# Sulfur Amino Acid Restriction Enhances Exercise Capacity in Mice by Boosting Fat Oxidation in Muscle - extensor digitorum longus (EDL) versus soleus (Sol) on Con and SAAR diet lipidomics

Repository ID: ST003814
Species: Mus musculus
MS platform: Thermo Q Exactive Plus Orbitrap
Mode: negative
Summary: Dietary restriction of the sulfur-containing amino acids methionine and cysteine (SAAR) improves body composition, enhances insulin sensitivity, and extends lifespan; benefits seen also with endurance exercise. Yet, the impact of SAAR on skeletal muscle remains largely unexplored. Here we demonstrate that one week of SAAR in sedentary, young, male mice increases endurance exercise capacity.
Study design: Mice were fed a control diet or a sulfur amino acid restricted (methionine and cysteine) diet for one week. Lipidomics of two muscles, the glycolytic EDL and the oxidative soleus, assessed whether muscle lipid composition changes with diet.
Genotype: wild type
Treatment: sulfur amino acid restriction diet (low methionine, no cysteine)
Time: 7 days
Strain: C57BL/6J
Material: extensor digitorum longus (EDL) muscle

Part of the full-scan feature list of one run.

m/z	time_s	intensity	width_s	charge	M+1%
824.537	854	1.6e5	8	1	54
339.126	854	1.6e5	11	-	-
831.559	854	8.9e4	21	-	-
573.510	854	8.7e4	14	-	-
763.848	854	7.9e4	8	-	-
661.615	856	6.4e5	12	1	46
767.532	856	4.4e5	12	-	-
787.794	856	1.8e5	11	-	-
721.645	856	1.7e5	26	-	-
981.768	856	1.1e5	10	-	-
533.421	857	7.1e5	10	1	37
593.442	857	6.3e5	19	1	43
915.598	857	3.4e5	17	-	-
758.512	857	2.9e5	12	-	-
846.523	857	2.6e5	25	1	60
559.437	857	2.0e5	14	-	-
339.527	857	1.7e5	10	-	-
421.330	857	1.6e5	10	-	-
291.160	857	1.5e5	11	-	-
920.539	857	1.2e5	10	-	-
627.549	857	9.9e4	10	-	-
579.536	857	8.9e4	43	-	-
297.280	857	8.5e4	18	-	-
589.557	858	1.9e5	19	1	48
817.633	858	1.3e5	22	-	-
247.170	858	1.2e5	7	-	-
620.526	858	1.2e5	12	-	-
692.960	858	9.0e4	8	-	-
817.841	860	6.2e5	12	-	-
802.594	860	2.8e5	12	-	-
793.628	860	1.7e5	8	-	-
654.570	860	9.4e4	8	-	-
223.134	860	9.3e4	30	-	-
277.144	860	8.4e4	29	-	-
747.687	860	8.1e4	8	-	-
819.340	861	7.6e5	12	1	46
817.822	861	3.6e5	12	-	-
817.865	861	3.4e5	14	-	-
791.627	861	2.9e5	12	-	-
563.541	861	2.5e5	12	1	49
587.384	861	1.9e5	8	-	-
904.608	861	1.5e5	6	-	-
607.604	861	1.2e5	12	-	-
567.499	861	9.3e4	10	-	-
209.155	861	8.6e4	15	-	-
826.592	863	3.4e5	18	1	53
365.342	863	2.4e5	18	-	-
876.553	863	2.1e5	10	-	-
630.463	863	2.0e5	21	-	-
563.468	863	2.0e5	10	1	48
639.483	863	1.7e5	10	-	-
719.616	863	1.4e5	33	-	-
707.657	863	1.2e5	10	-	-
635.561	863	8.4e4	15	-	-
874.596	864	7.0e5	11	1	66
690.510	864	5.5e5	14	1	45
749.669	864	1.4e5	18	1	56
587.526	864	9.4e4	14	-	-
211.134	864	8.9e4	11	-	-
793.693	864	8.3e4	7	-	-
550.390	865	5.1e5	10	1	33
775.615	865	2.5e5	17	1	58
719.655	865	2.2e5	26	1	57
635.600	865	2.2e5	12	1	61
982.598	865	1.3e5	12	-	-
794.329	865	1.1e5	18	-	-
703.623	865	9.1e4	18	-	-
299.186	865	8.5e4	17	-	-
949.768	865	7.9e4	11	-	-
381.229	867	2.8e5	10	-	-
786.612	867	2.6e5	11	-	-
691.663	867	2.1e5	14	-	-
441.250	867	1.5e5	11	-	-
675.629	867	1.1e5	18	-	-
302.987	867	1.0e5	7	-	-
329.161	867	8.6e4	11	-	-
881.609	868	3.5e5	14	-	-
273.135	868	2.6e5	17	-	-
689.584	868	9.4e4	21	-	-
745.879	870	7.2e5	11	1	51
223.028	870	5.8e5	10	-	-
809.511	870	4.6e5	11	1	52
744.591	870	3.0e5	6	-	-
804.475	870	2.8e5	12	1	56
858.525	870	2.4e5	12	-	-
790.631	870	2.2e5	15	-	-
698.605	870	1.9e5	17	-	-
697.173	870	1.8e5	12	-	-
239.060	870	1.7e5	10	-	-
479.447	870	1.6e5	15	-	-
255.197	870	1.2e5	50	-	-
763.274	870	1.2e5	14	-	-
836.541	870	1.2e5	18	-	-
229.145	870	8.9e4	21	-	-
365.267	870	8.0e4	32	-	-
806.593	871	6.6e5	22	1	70
473.283	871	5.8e5	19	1	25
220.147	871	4.7e5	12	-	-
629.459	871	3.7e5	22	-	-
728.522	871	3.5e5	10	1	54
876.608	871	3.5e5	14	1	60
751.577	871	3.2e5	89	-	-
449.255	871	3.1e5	14	1	19
780.333	871	3.1e5	11	-	-
279.164	871	3.0e5	10	-	-
886.510	871	2.6e5	11	-	-
395.244	871	2.2e5	15	-	-
658.294	871	2.2e5	10	-	-
910.521	871	2.1e5	10	1	67
983.875	871	2.0e5	7	-	-
817.308	871	1.7e5	22	-	-
755.472	871	1.6e5	11	1	64
692.666	871	1.6e5	8	-	-
996.789	871	1.5e5	14	-	-
981.769	871	1.4e5	12	-	-
321.211	871	1.3e5	6	-	-
611.411	871	1.3e5	7	-	-
255.364	871	1.2e5	10	-	-
263.950	871	1.2e5	7	-	-
459.230	871	1.1e5	11	-	-
283.417	871	1.0e5	12	-	-
740.588	871	1.0e5	28	-	-
729.644	871	9.7e4	17	-	-
313.079	871	8.4e4	8	-	-
752.524	872	7.4e5	10	1	45
942.566	872	6.9e5	10	1	54
745.842	872	5.4e5	10	1	52
864.554	872	4.8e5	6	-	-
717.681	872	4.2e5	8	1	34
309.174	872	3.9e5	11	-	-
605.588	872	3.4e5	11	1	34
856.608	872	2.5e5	17	1	62
804.516	872	2.5e5	11	-	-
955.846	872	2.4e5	7	-	-
503.265	872	2.3e5	8	-	-
285.271	872	2.2e5	14	-	-
481.426	872	2.1e5	14	-	-
694.856	872	1.8e5	7	-	-
603.441	872	1.7e5	12	1	54
733.565	872	1.6e5	21	1	58
591.463	872	1.5e5	10	-	-
831.491	872	1.5e5	10	-	-
686.570	872	1.4e5	14	-	-
452.094	872	1.3e5	11	-	-
213.186	872	1.2e5	22	-	-
553.404	872	1.1e5	8	-	-
718.614	874	6.7e5	44	-	-
423.027	874	4.7e5	11	-	-
862.594	874	3.4e5	47	1	38
353.200	874	2.2e5	11	-	-
337.311	874	2.0e5	14	-	-
671.584	874	1.9e5	24	-	-
578.268	874	1.8e5	10	-	-
939.851	874	1.6e5	8	-	-
598.274	874	1.6e5	11	-	-
638.288	874	1.6e5	8	-	-
659.549	874	1.5e5	22	-	-
271.119	874	1.1e5	50	-	-
704.299	875	7.2e5	11	1	33
802.538	875	6.7e5	11	1	48
717.715	875	5.9e5	14	1	33
411.384	875	3.2e5	11	-	-
241.217	875	3.1e5	21	-	-
547.473	875	1.8e5	10	-	-
257.240	875	1.7e5	11	-	-
625.427	875	1.5e5	12	-	-
798.528	875	1.4e5	10	-	-
495.479	875	1.2e5	11	-	-
283.191	875	9.8e4	17	-	-
750.669	875	9.5e4	19	-	-
501.395	876	7.4e5	10	1	39
572.482	876	7.1e5	11	1	39
879.594	876	4.1e5	14	-	-
894.468	876	2.1e5	11	-	-
600.505	876	1.7e5	14	-	-
677.985	876	1.5e5	40	-	-
950.565	876	9.9e4	11	1	84
229.969	876	9.7e4	22	-	-
703.022	876	9.2e4	8	-	-
475.262	876	8.9e4	7	-	-
536.505	878	3.0e5	11	1	27
773.226	878	1.6e5	11	-	-
845.405	878	1.3e5	11	-	-
771.574	878	1.2e5	18	-	-
672.590	878	1.0e5	15	-	-
257.103	878	9.5e4	6	-	-
243.124	878	9.1e4	31	-	-
895.580	879	4.8e5	12	1	60
878.592	881	6.6e5	14	-	-
721.672	881	2.6e5	14	1	61
779.545	881	1.5e5	12	-	-
454.369	881	1.2e5	8	-	-
686.514	881	1.1e5	10	-	-
288.995	881	8.2e4	26	-	-
250.145	881	7.9e4	19	-	-
820.563	882	5.3e5	17	-	-
855.536	882	3.7e5	17	1	26
561.453	882	3.4e5	10	1	46
449.436	882	3.3e5	12	1	34
561.326	882	3.2e5	10	1	37
770.569	882	2.8e5	14	-	-
847.580	882	2.1e5	18	-	-
551.393	882	1.9e5	8	-	-
486.055	882	1.3e5	7	-	-
872.581	882	1.0e5	7	-	-
640.554	882	9.9e4	11	-	-
749.185	882	9.7e4	10	-	-
229.108	882	8.5e4	7	-	-
950.610	883	7.2e5	11	1	56
926.609	883	7.1e5	18	1	56
453.395	883	2.3e5	24	-	-
831.533	883	1.9e5	7	-	-
488.052	883	1.4e5	8	-	-
823.564	883	9.0e4	8	-	-
315.145	883	7.9e4	11	-	-
778.596	885	5.4e5	33	1	55
918.623	885	4.4e5	10	1	69
854.593	885	2.0e5	10	1	51
846.567	885	1.8e5	6	-	-
819.567	885	1.5e5	24	-	-
890.638	885	1.3e5	12	1	63
267.233	885	1.3e5	10	-	-
788.624	885	1.2e5	14	-	-
454.398	885	1.2e5	6	-	-
794.631	885	9.2e4	8	-	-
692.665	885	8.9e4	12	-	-
231.087	885	8.7e4	28	-	-
679.590	885	8.3e4	17	-	-
840.554	886	8.0e5	11	1	37
535.356	886	6.8e5	17	1	33
813.596	886	6.6e5	24	1	59
369.301	886	4.6e5	11	1	24
621.474	886	4.6e5	11	1	46
671.575	886	2.8e5	11	1	47
381.229	886	2.6e5	11	-	-
798.606	886	2.3e5	24	-	-
649.614	886	1.5e5	17	-	-
441.250	886	1.4e5	10	-	-
904.286	886	1.2e5	10	-	-
227.165	886	9.9e4	36	-	-
297.280	886	8.7e4	14	-	-
802.595	888	5.5e5	12	1	46
437.436	888	5.1e5	49	-	-
707.656	888	2.4e5	17	1	60
495.442	888	1.5e5	31	-	-
766.614	888	1.1e5	8	-	-
789.634	888	1.0e5	14	-	-
227.093	888	9.1e4	36	-	-
720.356	889	7.7e5	10	1	29
789.808	889	5.5e5	18	-	-
751.695	889	2.4e5	25	-	-
930.539	889	1.7e5	19	-	-
521.494	889	1.1e5	8	-	-
423.222	889	1.1e5	7	-	-
523.510	889	1.0e5	42	-	-
836.421	889	9.8e4	12	-	-
726.671	889	9.7e4	18	-	-
758.649	889	8.8e4	17	-	-
733.672	889	8.4e4	22	-	-
896.631	890	7.2e5	51	-	-
760.299	890	2.3e5	22	-	-
700.604	890	2.1e5	14	-	-
996.787	890	1.1e5	14	-	-
932.535	890	1.1e5	11	-	-
705.641	890	9.1e4	11	-	-
804.612	892	7.0e5	17	1	46
683.595	892	3.9e5	10	-	-
799.691	892	3.8e5	10	1	49
551.341	892	2.4e5	14	-	-
804.293	892	1.9e5	24	-	-
966.420	892	1.8e5	11	1	57
705.677	892	1.7e5	11	-	-
493.463	892	1.6e5	31	-	-
667.598	892	1.3e5	28	-	-
742.995	892	1.2e5	11	-	-
527.504	892	1.1e5	11	-	-
587.526	892	1.1e5	10	-	-
889.518	892	1.1e5	14	-	-
763.283	892	8.8e4	14	-	-
516.392	892	8.4e4	8	-	-
787.658	893	6.5e5	18	1	42
775.616	893	5.5e5	17	1	55
695.632	893	4.2e5	28	-	-
890.466	893	3.8e5	11	1	75
593.122	893	3.4e5	8	-	-
797.603	893	3.3e5	24	-	-
619.604	893	3.1e5	12	1	57
525.416	893	2.8e5	10	-	-
845.461	893	2.8e5	10	-	-
975.716	893	2.4e5	12	1	74
758.973	893	2.2e5	14	1	51
723.506	893	2.1e5	10	-	-
758.614	893	2.0e5	22	-	-
968.419	893	2.0e5	8	-	-
608.526	893	2.0e5	10	-	-
689.647	893	1.9e5	29	-	-
847.460	893	1.7e5	7	-	-
700.356	893	1.3e5	10	-	-
509.494	893	1.2e5	24	-	-
964.505	893	1.2e5	12	-	-
665.966	893	1.1e5	46	-	-
279.163	893	1.1e5	24	-	-
965.421	893	1.1e5	8	-	-
651.629	893	9.9e4	7	-	-
449.254	895	3.6e5	11	-	-
503.265	895	3.2e5	10	-	-
798.546	895	2.0e5	12	1	49
857.592	895	1.9e5	46	-	-
757.648	895	1.7e5	24	-	-
747.685	895	1.6e5	24	-	-
721.644	895	1.6e5	18	-	-
531.442	895	1.5e5	10	-	-
931.539	895	1.4e5	17	-	-
744.287	895	1.2e5	14	-	-
761.308	895	1.2e5	10	-	-
789.573	895	1.1e5	8	-	-
597.474	895	1.1e5	14	-	-
299.186	895	8.9e4	14	-	-
820.748	895	8.5e4	8	-	-
555.536	896	3.7e5	12	1	40
674.513	896	3.4e5	14	1	53
598.541	896	3.1e5	10	1	33
515.390	896	2.0e5	17	-	-
829.536	896	1.6e5	12	-	-
767.224	896	1.5e5	12	-	-
684.603	896	1.4e5	31	1	69
807.706	896	1.1e5	22	-	-
699.477	896	1.1e5	12	-	-
805.727	896	1.0e5	24	-	-
397.226	896	9.1e4	17	-	-
861.592	897	8.0e5	42	-	-
561.453	897	5.7e5	11	-	-
725.670	897	4.4e5	28	-	-
757.611	897	4.1e5	21	-	-
728.356	897	3.1e5	10	1	29
875.516	897	2.0e5	14	-	-
765.870	897	1.5e5	7	-	-
777.628	897	1.5e5	18	-	-
473.400	897	1.4e5	7	-	-
673.337	897	1.2e5	10	-	-
983.873	897	1.1e5	14	-	-
636.637	897	9.6e4	10	-	-
503.390	897	9.3e4	15	-	-
541.520	897	9.2e4	18	-	-
835.739	897	8.7e4	26	-	-
223.028	899	4.6e5	12	-	-
736.530	899	2.5e5	15	-	-
866.569	899	2.4e5	11	1	50
463.452	899	2.4e5	11	-	-
815.562	899	2.3e5	43	-	-
696.636	899	2.1e5	26	-	-
732.332	899	1.7e5	8	-	-
239.060	899	1.5e5	12	-	-
955.845	899	1.4e5	18	-	-
888.514	899	1.4e5	15	-	-
752.696	899	1.3e5	21	-	-
476.338	899	1.3e5	15	-	-
297.047	899	1.2e5	6	-	-
737.668	899	1.1e5	14	-	-
213.186	899	1.0e5	12	-	-
967.763	899	8.4e4	21	-	-
709.645	899	8.2e4	39	-	-
663.630	900	7.8e5	11	1	53
848.542	900	7.7e5	13	1	52
645.541	900	3.7e5	11	1	53
848.498	900	3.2e5	14	1	61
603.572	900	3.1e5	8	1	42
618.524	900	2.8e5	10	1	35
824.541	900	2.6e5	17	1	58
582.549	900	1.8e5	8	-	-
313.079	900	1.4e5	8	-	-
873.631	900	1.2e5	13	-	-
505.405	900	1.1e5	47	-	-
747.543	900	9.6e4	21	-	-
796.592	900	8.8e4	17	-	-
613.427	900	8.6e4	10	-	-
830.635	901	6.1e5	11	1	56
783.561	901	6.1e5	10	1	65
806.591	901	2.9e5	10	1	49
898.558	901	1.7e5	10	-	-
763.274	901	1.1e5	14	-	-
777.697	901	9.9e4	26	-	-
309.280	901	9.1e4	14	-	-
671.490	903	4.3e5	10	1	48
581.527	903	3.0e5	10	-	-
713.290	903	2.7e5	11	-	-
954.544	903	2.7e5	11	1	58
686.271	903	2.1e5	14	-	-
730.539	903	2.1e5	13	-	-
770.616	903	1.6e5	11	1	72
507.478	903	1.5e5	31	-	-
786.545	903	1.1e5	10	-	-
596.008	903	9.9e4	7	-	-
586.497	904	5.6e5	11	1	51
695.505	904	5.4e5	11	1	48
535.521	904	3.5e5	10	1	42
550.521	904	2.9e5	10	1	38
796.562	904	2.2e5	10	-	-
902.611	904	2.1e5	10	1	52
818.307	904	1.9e5	14	-	-
